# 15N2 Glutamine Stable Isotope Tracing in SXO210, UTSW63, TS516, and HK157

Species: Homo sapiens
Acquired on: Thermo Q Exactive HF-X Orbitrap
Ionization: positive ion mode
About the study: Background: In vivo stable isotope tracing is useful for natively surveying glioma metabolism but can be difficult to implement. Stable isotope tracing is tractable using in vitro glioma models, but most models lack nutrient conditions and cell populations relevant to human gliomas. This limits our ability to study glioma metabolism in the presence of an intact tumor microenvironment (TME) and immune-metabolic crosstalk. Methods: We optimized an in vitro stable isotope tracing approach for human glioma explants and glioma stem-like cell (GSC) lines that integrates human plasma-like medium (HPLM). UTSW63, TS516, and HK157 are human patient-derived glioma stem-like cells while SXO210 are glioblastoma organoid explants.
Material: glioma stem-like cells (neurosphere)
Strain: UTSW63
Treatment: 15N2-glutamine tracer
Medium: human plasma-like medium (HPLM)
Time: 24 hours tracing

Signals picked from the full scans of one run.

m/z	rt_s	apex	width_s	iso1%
75.067	155	3.8e4	33	-
283.174	155	2.4e4	11	-
98.071	155	2.3e4	15	-
778.571	155	2.2e4	35	-
742.476	155	2.1e4	8	-
170.128	156	2.6e5	8	-
137.045	156	3.1e4	19	-
119.126	156	2.1e4	13	-
167.092	157	2.1e5	13	10
83.074	157	2.1e4	63	-
232.061	157	2.0e4	20	-
148.096	158	1.9e5	18	-
320.293	158	1.2e5	83	26
235.118	158	2.7e4	28	-
257.999	160	7.6e4	155	-
236.017	160	4.9e4	115	-
126.970	160	3.8e4	20	-
751.544	160	2.7e4	35	-
214.252	160	2.5e4	30	-
144.982	161	7.6e4	32	-
373.097	161	2.6e4	9	-
725.527	161	2.1e4	18	-
167.092	162	1.9e5	12	-
212.088	162	3.4e4	30	-
218.153	162	2.5e4	12	-
142.086	162	2.2e4	14	-
762.525	162	2.0e4	7	-
209.012	163	1.2e5	141	-
115.086	163	2.6e4	42	-
250.987	163	2.4e4	47	-
156.990	163	2.1e4	54	-
523.244	163	2.1e4	15	-
300.859	163	2.0e4	91	-
781.553	163	2.0e4	8	-
419.314	164	2.3e4	20	-
165.113	164	2.2e4	19	-
339.344	165	4.0e4	59	-
129.102	165	2.1e4	21	-
123.080	165	2.1e4	12	-
214.090	167	1.0e5	92	-
216.978	167	4.1e4	77	-
213.195	167	4.0e4	28	-
756.586	167	2.7e4	53	-
796.619	167	2.5e4	7	-
216.159	167	2.3e4	26	-
700.523	167	2.0e4	11	-
549.485	167	2.0e4	20	-
262.936	168	2.7e4	33	-
146.081	168	2.0e4	9	-
304.310	169	5.5e4	16	-
259.128	169	2.4e4	19	-
208.020	170	3.2e4	84	-
146.980	170	3.2e4	9	-
200.967	171	3.7e4	14	-
194.153	171	2.0e4	7	-
245.099	172	6.2e4	25	-
131.117	172	3.6e4	18	-
237.115	172	2.8e4	44	-
158.081	172	2.7e4	25	-
223.117	172	2.5e4	18	-
159.112	172	2.1e4	20	-
193.001	174	2.1e5	101	-
171.084	174	7.9e4	19	-
134.059	174	5.9e4	16	-
190.107	174	3.2e4	32	-
198.951	174	3.2e4	8	-
150.054	174	3.2e4	22	-
118.068	174	3.0e4	7	-
226.903	174	2.4e4	21	-
731.575	174	2.4e4	9	-
770.602	174	2.1e4	34	-
816.571	174	2.1e4	22	-
166.086	174	2.1e4	33	-
76.075	175	2.3e4	15	-
282.278	175	2.0e4	9	-
82.065	175	2.0e4	7	-
355.062	176	2.6e5	26	-
106.086	176	1.8e5	13	-
225.051	176	1.6e5	144	-
168.065	176	6.0e4	20	-
169.001	176	3.0e4	48	-
237.195	176	2.7e4	123	-
806.565	176	2.4e4	41	-
124.075	176	2.3e4	23	-
255.206	176	2.1e4	20	-
727.544	176	2.0e4	14	-
250.092	177	6.0e4	25	-
213.159	177	3.4e4	68	-
213.122	177	2.5e4	16	-
211.136	177	2.3e4	12	-
152.070	178	1.9e5	18	-
116.070	178	1.1e5	18	-
198.148	178	3.9e4	35	-
76.052	178	2.4e4	14	-
209.153	178	2.2e4	46	-
836.612	178	2.0e4	15	-
230.957	179	6.8e4	58	-
126.091	179	5.0e4	29	-
165.990	179	5.0e4	16	-
775.637	179	2.1e4	29	-
564.505	179	2.0e4	30	-
244.262	181	4.7e4	84	-
212.152	181	2.2e4	12	-
76.075	181	2.2e4	14	-
114.893	181	2.1e4	8	-
258.278	182	3.0e4	25	-
604.535	182	2.6e4	60	-
272.293	182	2.3e4	11	-
745.590	182	2.0e4	26	-
75.043	183	3.4e4	16	-
121.101	183	2.9e4	67	-
110.060	183	2.5e4	48	-
843.591	183	2.2e4	12	-
285.333	183	1.9e4	19	-
189.086	184	3.3e4	19	-
419.314	184	2.1e4	15	-
198.951	184	2.0e4	15	-
73.039	185	4.3e4	46	-
129.065	185	2.3e4	11	-
118.061	186	2.0e5	44	-
74.097	186	7.6e4	6	-
356.065	186	6.1e4	27	-
212.088	186	3.3e4	21	-
193.133	186	3.1e4	64	-
250.177	186	2.3e4	14	-
144.065	186	2.1e4	19	-
101.071	188	1.7e5	139	-
108.080	188	4.7e4	60	-
118.068	188	2.6e4	30	-
246.242	188	2.1e4	8	-
524.368	188	1.9e4	18	-
166.107	189	4.6e4	26	-
173.078	189	2.9e4	22	-
751.543	189	2.8e4	27	-
227.211	189	2.5e4	59	-
194.084	189	2.5e4	48	-
129.102	189	2.5e4	20	-
438.376	189	2.4e4	18	-
794.566	189	2.3e4	32	-
135.080	189	2.3e4	16	-
75.067	190	3.3e4	18	-
159.112	190	2.3e4	29	-
141.144	190	2.1e4	69	-
729.559	190	2.1e4	19	-
212.152	191	2.8e4	21	-
99.080	191	2.4e4	53	-
657.578	191	2.0e4	34	-
523.243	191	2.0e4	33	-
273.973	192	1.5e5	139	-
123.091	192	2.1e4	23	-
154.122	192	2.1e4	57	-
139.050	192	2.0e4	28	-
213.097	193	1.8e5	130	-
125.070	193	6.0e4	40	-
140.106	193	5.7e4	66	-
224.907	193	5.0e4	21	-
192.138	193	3.2e4	98	-
136.112	193	3.0e4	70	-
112.075	193	2.8e4	82	-
372.099	193	2.8e4	21	-
155.081	193	2.6e4	7	-
142.086	193	2.2e4	32	-
526.430	193	2.1e4	9	-
402.356	193	2.1e4	26	-
263.095	195	4.6e4	28	-
128.107	195	3.9e4	36	-
94.065	195	3.0e4	37	-
213.123	195	2.7e4	32	-
232.952	195	2.7e4	87	-
383.216	195	2.6e4	87	-
251.184	195	2.0e4	19	-
238.092	196	6.3e4	36	-
142.110	196	2.9e4	19	-
798.597	196	2.8e4	49	-
160.096	196	2.1e4	51	-
275.276	196	2.0e4	8	-
834.597	196	2.0e4	19	-
236.072	196	2.0e4	13	-
111.055	197	7.9e4	157	-
236.034	197	5.8e4	14	-
220.061	198	3.4e4	15	-
246.962	198	2.9e4	87	-
182.190	198	2.9e4	35	-
98.096	199	3.3e4	61	-
247.033	199	2.5e4	39	-
226.190	200	1.1e5	152	-
209.988	200	2.9e4	67	-
727.544	200	2.2e4	19	-
98.071	200	2.1e4	22	-
318.299	200	2.0e4	46	-
212.088	202	2.9e4	16	-
156.076	202	2.2e4	40	-
302.304	202	2.1e4	23	-
113.115	203	4.5e4	55	-
212.099	203	3.8e4	21	-
212.102	203	3.6e4	8	-
780.587	204	2.8e4	23	67
123.091	204	2.5e4	26	-
151.096	205	4.1e4	33	-
421.172	206	3.0e4	38	-
